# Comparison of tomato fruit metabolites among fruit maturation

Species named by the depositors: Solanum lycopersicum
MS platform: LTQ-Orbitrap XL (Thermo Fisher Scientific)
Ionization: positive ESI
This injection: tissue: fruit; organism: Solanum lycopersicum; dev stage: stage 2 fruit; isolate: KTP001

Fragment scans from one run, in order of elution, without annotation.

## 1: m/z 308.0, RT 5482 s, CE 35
201.9 143
207.9 49
209.1 45
243.9 609
245.0 78
265.9 427
279.9 999
290.0 57
307.9 822

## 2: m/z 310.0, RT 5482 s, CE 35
201.9 56
203.9 116
208.0 32
208.8 41
243.9 194
245.1 46
246.0 410
247.0 52
267.8 481
281.9 999
309.9 899

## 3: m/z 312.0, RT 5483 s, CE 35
203.9 95
205.9 52
211.0 42
227.3 34
245.9 398
247.0 64
248.0 226
269.8 417
283.8 999
294.2 143
295.0 32
311.9 718

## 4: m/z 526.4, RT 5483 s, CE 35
327.1 999
509.0 546

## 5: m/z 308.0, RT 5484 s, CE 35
174.9 32
202.0 184
208.0 37
209.1 56
243.9 555
245.0 80
265.8 432
279.9 999
290.1 51
307.9 818

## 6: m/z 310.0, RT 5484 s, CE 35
201.9 50
203.9 107
208.0 33
209.1 35
244.0 160
245.9 394
247.0 65
267.8 428
281.9 999
292.1 43
309.9 918

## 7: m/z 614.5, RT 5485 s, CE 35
221.0 31
415.1 999
448.2 31
449.2 77
597.1 175

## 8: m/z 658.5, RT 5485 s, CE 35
371.2 45
415.2 36
459.1 999
640.5 49
641.2 181

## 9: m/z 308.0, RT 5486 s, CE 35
174.9 31
201.9 177
208.0 50
209.1 42
243.9 586
245.0 81
265.9 427
279.9 999
290.1 56
307.9 822

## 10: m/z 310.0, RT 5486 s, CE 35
201.8 52
203.9 107
207.9 30
209.0 38
243.9 202
245.2 52
246.0 370
246.9 50
267.9 445
281.9 999
310.0 777

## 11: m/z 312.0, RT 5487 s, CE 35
203.9 92
205.9 41
209.9 31
211.0 40
245.9 311
247.1 75
247.9 140
249.0 37
269.8 376
271.0 30
283.9 999
294.1 73
295.1 42
311.9 765

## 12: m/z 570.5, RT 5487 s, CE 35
371.1 999
541.5 34
553.0 288

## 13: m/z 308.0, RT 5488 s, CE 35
174.9 40
201.9 160
208.0 35
209.0 49
244.0 604
244.9 70
265.8 470
279.9 999
290.1 69
307.9 847

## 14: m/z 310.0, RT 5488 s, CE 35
202.0 53
203.8 114
244.0 189
245.9 441
246.9 50
267.8 455
281.9 999
309.9 821

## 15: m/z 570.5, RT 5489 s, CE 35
371.1 999
541.5 50
552.4 37
553.0 300

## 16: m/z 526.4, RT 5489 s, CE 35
327.1 999
509.1 560

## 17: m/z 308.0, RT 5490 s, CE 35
175.0 37
201.9 145
207.9 36
209.0 46
243.9 575
245.1 74
265.8 451
279.9 999
290.1 48
307.9 798

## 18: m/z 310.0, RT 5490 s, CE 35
201.9 52
203.8 96
208.9 37
243.9 224
245.3 51
246.0 403
247.0 51
267.9 436
281.9 999
309.9 799

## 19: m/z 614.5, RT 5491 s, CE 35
327.2 44
415.1 999
448.1 45
449.2 86
597.0 232

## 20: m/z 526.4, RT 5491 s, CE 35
327.2 999
509.0 500

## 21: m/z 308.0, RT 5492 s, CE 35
202.0 154
207.9 39
209.1 45
243.9 619
245.1 79
265.8 380
279.9 999
290.0 64
307.9 830

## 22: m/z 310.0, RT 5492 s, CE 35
201.9 48
203.9 95
209.0 43
244.0 174
246.0 385
247.0 41
267.9 424
281.9 999
309.8 746

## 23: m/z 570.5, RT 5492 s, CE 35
371.2 999
541.5 57
552.4 33
553.0 270

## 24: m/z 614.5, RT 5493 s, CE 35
415.1 999
448.1 37
449.2 89
597.1 172

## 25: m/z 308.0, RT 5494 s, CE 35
174.9 35
201.9 162
208.0 56
209.0 55
243.9 607
245.0 66
265.8 448
279.9 999
290.2 48
307.9 811

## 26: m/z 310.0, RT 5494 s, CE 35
201.9 67
204.0 102
207.9 38
244.0 173
246.0 440
247.1 50
267.9 461
281.9 999
309.9 858

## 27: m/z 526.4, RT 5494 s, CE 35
327.1 999
509.0 500

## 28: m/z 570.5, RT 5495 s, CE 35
371.1 999
541.5 42
553.1 285

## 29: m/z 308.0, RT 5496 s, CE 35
201.9 163
207.9 35
209.0 56
243.9 574
245.0 77
265.9 427
279.9 999
290.1 60
307.9 809

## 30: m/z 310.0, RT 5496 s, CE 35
201.9 52
203.9 98
244.0 194
246.0 402
246.9 46
267.9 435
281.9 999
292.2 37
309.9 836

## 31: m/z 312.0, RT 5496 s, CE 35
203.9 106
205.9 46
210.1 36
211.0 54
245.9 381
247.2 64
248.0 223
269.9 503
284.0 999
294.0 82
295.0 50
311.9 723

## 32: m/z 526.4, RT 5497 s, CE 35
327.1 999
509.0 543

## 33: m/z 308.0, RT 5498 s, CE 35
175.0 35
201.8 152
207.9 46
209.0 45
243.9 619
245.0 74
265.8 451
279.9 999
290.1 55
308.0 833

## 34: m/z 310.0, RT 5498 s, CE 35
201.9 50
204.0 98
208.9 39
244.0 178
245.1 36
245.9 396
247.1 40
267.9 418
281.9 999
292.2 31
309.9 829

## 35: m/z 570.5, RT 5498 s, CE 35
371.1 999
541.5 56
553.0 315

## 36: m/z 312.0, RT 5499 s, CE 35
203.8 149
205.9 64
209.6 47
210.9 49
246.0 364
247.2 49
248.0 209
249.1 54
269.8 483
283.8 999
284.8 41
294.0 56
295.0 63
312.0 721

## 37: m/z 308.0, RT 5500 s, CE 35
202.0 164
208.1 52
209.0 48
243.9 587
245.0 77
265.9 441
279.9 999
290.0 69
307.9 868

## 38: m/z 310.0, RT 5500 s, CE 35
201.9 43
204.0 104
209.0 32
244.0 219
245.8 403
246.9 54
267.8 438
281.9 999
309.9 795

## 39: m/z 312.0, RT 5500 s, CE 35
176.9 38
181.8 39
203.8 87
205.8 75
209.9 33
245.9 385
247.0 78
247.9 188
248.9 70
269.8 465
271.0 41
283.9 999
294.2 75
311.9 845

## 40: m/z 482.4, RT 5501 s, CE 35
283.1 815
465.0 999

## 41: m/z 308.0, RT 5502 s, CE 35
174.8 31
201.9 157
208.0 35
209.0 50
243.9 579
245.0 86
265.8 459
279.9 999
290.2 61
307.9 770

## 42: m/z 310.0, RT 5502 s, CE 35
201.9 40
203.9 104
209.1 32
243.9 189
245.3 34
245.9 357
247.0 51
267.9 392
281.8 999
291.9 34
309.9 786

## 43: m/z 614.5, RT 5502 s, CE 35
327.1 31
415.1 999
448.1 39
449.1 89
596.6 47
597.2 170

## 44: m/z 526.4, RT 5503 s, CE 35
327.1 999
509.0 553

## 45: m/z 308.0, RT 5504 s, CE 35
174.9 31
201.9 150
208.1 38
209.1 46
244.0 564
245.0 63
265.8 452
279.9 999
290.0 64
307.9 754

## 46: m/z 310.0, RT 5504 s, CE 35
201.9 46
203.9 109
207.9 32
209.0 40
243.9 185
245.9 410
247.0 55
267.9 481
281.9 999
309.9 898

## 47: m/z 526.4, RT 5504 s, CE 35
327.1 999
509.0 543

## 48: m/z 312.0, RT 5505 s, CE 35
204.0 99
205.9 70
210.0 47
245.9 397
247.3 108
248.0 182
269.8 448
283.9 999
294.1 79
312.0 819

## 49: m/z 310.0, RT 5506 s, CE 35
201.9 57
203.8 108
208.0 37
209.0 31
243.9 195
246.0 372
247.1 35
267.9 459
281.9 999
310.0 837

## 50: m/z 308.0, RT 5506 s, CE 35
174.8 32
201.8 150
208.0 45
209.0 51
244.0 568
245.0 75
265.9 442
279.9 999
290.1 52
307.9 838

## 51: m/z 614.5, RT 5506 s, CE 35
415.1 999
448.2 37
449.2 77
596.6 43
597.2 166

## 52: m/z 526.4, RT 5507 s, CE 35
327.1 999
509.0 527

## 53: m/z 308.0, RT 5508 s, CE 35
174.9 36
201.9 161
208.1 60
209.1 47
243.9 584
245.0 71
265.8 424
279.9 999
290.1 59
308.0 809

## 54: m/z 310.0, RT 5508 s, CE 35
201.8 59
203.9 116
209.0 36
244.0 176
245.9 374
247.0 53
267.9 424
281.9 999
310.0 805

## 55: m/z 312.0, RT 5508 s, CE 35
155.9 36
203.9 114
205.9 73
210.0 44
246.0 317
247.0 32
248.0 188
249.1 38
269.9 424
283.9 999
294.1 79
295.2 52
311.9 727

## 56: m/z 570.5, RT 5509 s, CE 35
371.1 999
541.4 59
553.0 289

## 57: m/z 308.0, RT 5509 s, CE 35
175.0 35
201.9 174
207.9 53
209.0 47
243.9 609
245.0 88
265.9 464
279.9 999
290.0 55
307.9 831

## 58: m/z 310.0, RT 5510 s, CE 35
202.0 50
203.9 98
243.9 186
245.1 32
246.0 369
247.0 38
267.9 447
281.9 999
309.9 836

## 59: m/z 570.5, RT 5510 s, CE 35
371.1 999
541.5 49
553.0 330

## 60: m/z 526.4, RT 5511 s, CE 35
327.1 999
509.0 542

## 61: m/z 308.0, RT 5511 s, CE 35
174.9 39
201.8 155
208.0 50
209.1 46
243.9 572
245.1 75
265.9 470
280.0 999
290.1 55
307.9 824

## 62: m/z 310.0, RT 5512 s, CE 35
201.9 55
203.9 101
208.0 35
244.0 198
245.1 44
245.9 403
247.1 43
267.9 449
281.9 999
292.1 31
309.9 824

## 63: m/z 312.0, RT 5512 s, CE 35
204.0 105
205.8 80
210.1 39
211.1 32
245.9 404
246.9 58
247.9 176
269.8 382
284.0 999
294.2 97
295.1 40
311.9 712

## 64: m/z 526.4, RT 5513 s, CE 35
327.1 999
509.0 593

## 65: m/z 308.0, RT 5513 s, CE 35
202.0 183
207.9 57
209.0 45
244.0 612
245.0 96
265.8 473
279.9 999
290.2 51
308.0 792

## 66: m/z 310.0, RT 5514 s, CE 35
201.9 58
203.8 95
244.0 207
245.9 396
247.0 55
267.8 395
281.9 999
309.9 799

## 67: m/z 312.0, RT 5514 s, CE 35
203.9 103
205.9 52
209.8 45
245.9 371
247.0 91
247.9 186
269.8 373
284.0 999
294.1 58
295.1 50
311.9 670

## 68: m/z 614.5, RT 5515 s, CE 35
415.1 999
448.3 47
449.2 79
596.5 33
597.1 163

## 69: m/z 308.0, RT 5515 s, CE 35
201.9 178
208.0 44
209.1 60
243.9 551
244.9 80
265.9 475
279.9 999
290.0 65
307.9 777

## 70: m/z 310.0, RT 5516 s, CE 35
201.9 54
203.9 96
209.1 31
244.0 193
245.0 32
246.0 377
247.0 46
267.8 471
281.9 999
309.9 860

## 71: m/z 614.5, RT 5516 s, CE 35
327.1 30
415.1 999
448.1 44
449.2 99
596.5 33
597.2 188

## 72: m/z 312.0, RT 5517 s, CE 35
203.9 98
205.9 54
245.9 338
246.9 57
248.0 172
269.8 453
283.9 999
284.9 35
294.1 101
295.1 36
311.9 759

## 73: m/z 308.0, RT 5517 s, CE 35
174.9 44
201.9 183
208.0 50
209.1 47
243.9 591
245.0 84
265.9 420
279.9 999
290.1 52
307.9 799

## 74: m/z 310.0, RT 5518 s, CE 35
201.9 44
203.8 95
208.0 31
209.1 37
243.9 193
246.0 410
247.0 53
267.9 434
281.9 999
309.9 786

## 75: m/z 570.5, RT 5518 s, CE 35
371.1 999
541.6 65
552.5 53
553.1 244

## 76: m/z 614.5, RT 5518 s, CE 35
415.1 999
448.2 31
449.1 115
597.0 213

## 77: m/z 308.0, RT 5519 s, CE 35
201.9 157
208.0 48
209.1 40
243.9 539
245.0 61
265.8 386
279.9 999
290.1 54
307.9 769

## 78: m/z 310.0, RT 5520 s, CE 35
202.0 58
203.9 116
208.0 35
244.0 206
245.2 55
246.0 361
247.1 51
267.9 386
281.9 999
310.0 842

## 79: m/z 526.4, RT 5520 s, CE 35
327.2 999
509.0 563

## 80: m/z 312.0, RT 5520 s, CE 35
203.8 71
205.9 58
209.9 33
241.7 33
245.9 402
247.0 75
247.9 172
249.1 34
269.8 422
270.9 45
283.9 999
294.0 89
294.9 52
311.9 755

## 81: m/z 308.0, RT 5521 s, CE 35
174.9 33
202.0 147
207.9 46
208.9 45
244.0 518
245.0 79
265.9 410
279.9 999
290.1 64
307.9 747

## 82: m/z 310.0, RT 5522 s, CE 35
201.9 57
203.9 124
208.0 37
209.1 34
243.9 179
245.2 35
246.0 351
247.1 51
267.8 479
281.9 999
309.9 815

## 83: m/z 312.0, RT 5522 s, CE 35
203.9 103
205.9 40
210.1 47
245.9 398
246.9 47
248.0 154
249.0 37
266.3 65
266.9 43
269.9 512
283.9 999
294.0 93
295.2 44
311.9 787

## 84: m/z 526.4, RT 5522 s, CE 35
327.1 999
508.4 47
509.0 558

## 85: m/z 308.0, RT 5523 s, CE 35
174.8 46
201.9 171
208.0 36
209.0 52
243.9 577
245.0 94
265.8 468
279.9 999
290.1 69
307.9 770

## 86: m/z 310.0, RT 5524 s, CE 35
201.9 52
203.9 111
209.0 37
244.0 229
245.8 438
247.0 44
267.8 442
281.8 999
309.9 784

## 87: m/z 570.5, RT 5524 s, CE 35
371.1 999
541.5 48
553.0 280

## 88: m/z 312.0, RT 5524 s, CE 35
203.8 125
205.8 34
246.0 289
247.0 56
247.9 165
249.0 53
269.9 399
284.0 999
294.1 102
295.0 31
312.0 589

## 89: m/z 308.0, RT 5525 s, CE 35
174.9 45
201.9 180
207.9 54
209.0 39
243.9 617
245.0 64
265.9 486
279.9 999
290.0 49
307.9 859

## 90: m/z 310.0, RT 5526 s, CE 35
201.9 60
203.8 113
209.0 35
244.0 190
245.1 38
246.0 391
247.0 50
267.9 446
281.9 999
309.9 768

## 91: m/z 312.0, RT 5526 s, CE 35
203.9 92
206.0 61
210.1 42
211.1 40
242.1 33
245.9 358
247.0 55
248.0 223
269.8 419
283.9 999
294.1 71
295.1 63
311.9 703
